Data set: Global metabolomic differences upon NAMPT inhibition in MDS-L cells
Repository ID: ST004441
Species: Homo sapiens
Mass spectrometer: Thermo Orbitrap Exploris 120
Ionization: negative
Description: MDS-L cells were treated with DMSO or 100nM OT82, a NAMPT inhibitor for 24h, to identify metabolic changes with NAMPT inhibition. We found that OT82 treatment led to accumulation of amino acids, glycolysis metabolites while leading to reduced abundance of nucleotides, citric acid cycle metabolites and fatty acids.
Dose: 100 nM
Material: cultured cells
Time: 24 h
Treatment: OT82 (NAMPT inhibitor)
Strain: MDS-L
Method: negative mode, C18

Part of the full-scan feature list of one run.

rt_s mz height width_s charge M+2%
227 472.339 8.0e4 2 - -
227 271.940 6.8e4 2 - -
227 131.071 6.7e4 6 - -
227 157.012 6.3e4 1 - -
227 358.995 5.6e4 1 - -
227 160.999 4.3e4 2 - -
227 179.919 4.0e4 2 - -
227 100.904 3.4e4 1 - -
227 227.054 2.8e4 1 - -
227 180.067 2.7e4 3 - -
227 180.957 3.1e5 2 - -
227 223.020 2.9e5 3 - -
227 174.002 2.5e5 1 - -
227 156.991 2.5e5 2 - -
227 217.003 2.1e5 1 - -
227 124.002 1.9e5 3 - -
227 156.912 1.8e5 2 - -
227 305.023 1.4e5 2 - -
227 291.007 1.4e5 2 - -
227 177.968 1.4e5 1 - -
227 201.026 1.3e5 1 - -
227 182.955 1.3e5 2 - -
227 217.960 1.2e5 1 - -
227 136.967 1.2e5 2 - -
227 209.004 1.2e5 2 - -
227 98.907 1.2e5 2 - -
227 157.087 1.1e5 6 - -
227 316.979 1.1e5 1 - -
227 138.860 1.1e5 2 - -
227 218.958 8.8e4 1 - -
227 317.977 8.8e4 1 - -
227 230.028 8.6e4 1 - -
227 112.923 8.3e4 1 - -
227 315.181 8.1e4 4 - -
227 220.960 7.8e4 1 - -
227 211.884 7.8e4 1 - -
227 238.969 7.5e4 1 - -
227 215.129 6.5e4 4 - -
227 373.011 6.5e4 1 - -
227 287.994 6.2e4 1 - -
227 347.003 5.8e4 2 - -
227 122.025 4.8e4 1 - -
227 159.103 4.7e4 4 - -
227 138.965 4.2e4 1 - -
227 157.872 4.2e4 1 - -
227 194.989 4.1e4 2 - -
227 85.004 3.7e4 6 - -
228 272.883 3.3e5 1 - -
228 269.889 2.6e5 1 - -
228 271.888 2.6e5 1 - -
228 227.794 2.1e5 1 - -
228 265.148 2.0e5 1 - -
228 187.840 2.0e5 1 - -
228 189.838 1.5e5 1 - -
228 336.776 1.4e5 1 - -
228 149.061 1.3e5 2 - -
228 297.153 1.1e5 1 - -
228 173.118 1.1e5 2 - -
228 187.134 9.4e4 2 - -
228 312.731 9.3e4 1 - -
228 229.145 9.1e4 5 - -
228 225.113 7.8e4 1 - -
228 251.838 7.5e4 1 - -
228 91.939 6.6e4 2 - -
228 146.908 6.6e4 2 - -
228 213.882 6.2e4 1 - -
228 241.075 5.7e4 16 - -
228 201.855 5.6e4 1 - -
228 191.835 4.2e4 1 - -
228 238.877 3.9e5 1 - -
228 125.899 3.9e5 3 - -
228 242.176 3.4e5 1 1 -
228 311.169 3.2e5 1 - -
228 149.945 3.1e5 2 - -
228 274.879 2.9e5 2 - -
228 216.830 2.8e5 1 - -
228 277.874 2.6e5 1 - -
228 103.957 2.5e5 2 - -
228 127.897 2.5e5 2 - -
228 162.931 2.3e5 1 - -
228 185.118 1.4e5 2 - -
228 89.941 1.4e5 2 - -
228 278.871 1.1e5 1 - -
228 105.955 1.1e5 2 - -
228 243.160 1.0e5 1 - -
228 240.876 9.0e4 1 - -
228 227.129 8.9e4 2 - -
228 429.333 8.2e4 2 - -
228 515.681 6.9e4 1 - -
228 309.174 5.4e4 1 - -
228 254.872 5.2e4 2 - -
228 180.872 4.4e4 1 - -
228 238.913 2.2e5 1 - -
228 118.927 1.9e5 5 - -
228 325.184 1.8e5 2 - -
228 203.869 1.4e5 2 - -
228 174.954 1.4e5 2 - -
228 205.867 1.3e5 2 - -
228 178.945 8.3e4 2 - -
228 199.134 7.4e4 1 - -
228 161.914 6.8e4 1 - -
228 215.165 5.6e4 1 - -
228 239.912 5.0e4 1 - -
228 271.192 4.9e4 1 - -
228 241.145 4.6e4 3 - -
228 88.040 3.3e4 5 - -
228 299.186 3.2e4 2 - -
228 306.077 3.2e4 2 - -
228 98.972 3.4e5 2 - -
228 213.150 2.8e5 1 - -
228 176.949 2.4e5 2 - -
228 96.976 2.1e5 2 - -
228 172.958 2.1e5 18 - -
228 450.359 1.4e5 4 1 -
228 103.004 1.3e5 5 - -
228 236.916 1.1e5 2 - -
228 285.207 1.1e5 1 - -
228 316.890 9.6e4 21 - -
228 163.941 8.9e4 2 - -
228 240.908 8.8e4 1 - -
228 122.970 8.3e4 1 - -
228 219.864 6.6e4 2 - -
228 290.903 5.8e4 1 - -
228 165.940 5.2e4 2 - -
228 229.181 4.7e4 1 - -
228 282.948 4.5e4 2 - -
228 252.874 4.2e4 1 - -
228 158.993 3.8e4 2 - -
228 482.254 3.7e4 2 - -
229 156.997 1.1e5 2 - -
229 313.238 8.6e4 1 - -
229 227.165 7.6e4 1 - -
229 154.947 7.4e4 9 - -
229 143.108 7.4e4 8 - -
229 346.056 6.0e4 5 - -
229 130.087 5.2e4 5 - -
229 436.343 4.7e4 3 - -
229 122.025 4.3e4 3 - -
229 283.191 3.5e4 1 - -
229 215.056 3.5e4 6 - -
229 327.254 7.8e4 1 - -
229 243.197 5.4e4 1 - -
229 311.223 4.4e4 2 - -
229 198.905 3.5e4 2 - -
229 328.984 3.4e4 5 - -
229 116.934 2.8e5 4 - -
229 157.123 2.8e5 2 - -
229 241.181 5.8e4 2 - -
229 339.200 4.3e4 3 - -
229 204.904 4.1e4 4 - -
229 245.067 2.8e4 7 - -
229 255.197 1.3e5 1 - -
229 238.870 1.3e5 8 - -
229 234.872 1.1e5 5 - -
229 88.988 8.8e4 17 - -
229 242.873 7.7e4 5 - -
229 147.030 5.8e4 20 - -
229 299.044 5.3e4 9 - -
230 171.139 3.4e5 2 - -
230 132.929 2.8e5 4 - -
230 240.871 1.9e5 6 - -
230 159.894 1.7e5 5 - -
230 156.895 1.5e5 6 - -
230 133.014 1.2e5 17 - -
230 237.871 1.1e5 9 - -
230 146.926 8.7e4 3 - -
230 338.795 7.2e4 17 - -
230 369.301 5.1e4 2 - -
230 148.924 5.0e4 3 - -
230 934.040 4.7e4 1 - -
230 931.543 3.5e4 1 - -
230 331.140 3.1e4 5 - -
230 355.285 2.9e4 1 - -
230 271.228 1.3e5 2 1 -
230 164.896 1.2e5 4 - -
230 340.796 1.0e5 18 - -
230 158.893 8.9e4 5 - -
230 337.797 8.4e4 15 - -
230 236.870 7.9e4 5 - -
230 334.798 7.3e4 7 - -
230 585.365 5.1e4 1 - -
230 289.093 3.4e4 4 - -
230 239.871 7.7e4 4 - -
230 342.798 4.6e4 16 - -
230 143.916 3.3e4 9 - -
230 426.022 3.1e4 20 - -
230 205.072 2.9e4 4 - -
231 185.155 9.5e4 2 - -
231 137.892 5.6e4 10 - -
231 339.796 5.0e4 17 - -
231 336.796 4.6e4 15 - -
231 253.217 3.7e4 8 - -
231 269.212 1.5e5 3 1 -
231 82.029 3.9e4 2 - -
231 174.947 1.7e5 21 - -
231 143.035 2.9e4 7 - -
232 78.959 3.4e5 6 - -
232 260.976 9.2e4 13 - -
232 297.244 6.5e4 7 - -
232 244.095 4.0e4 2 - -
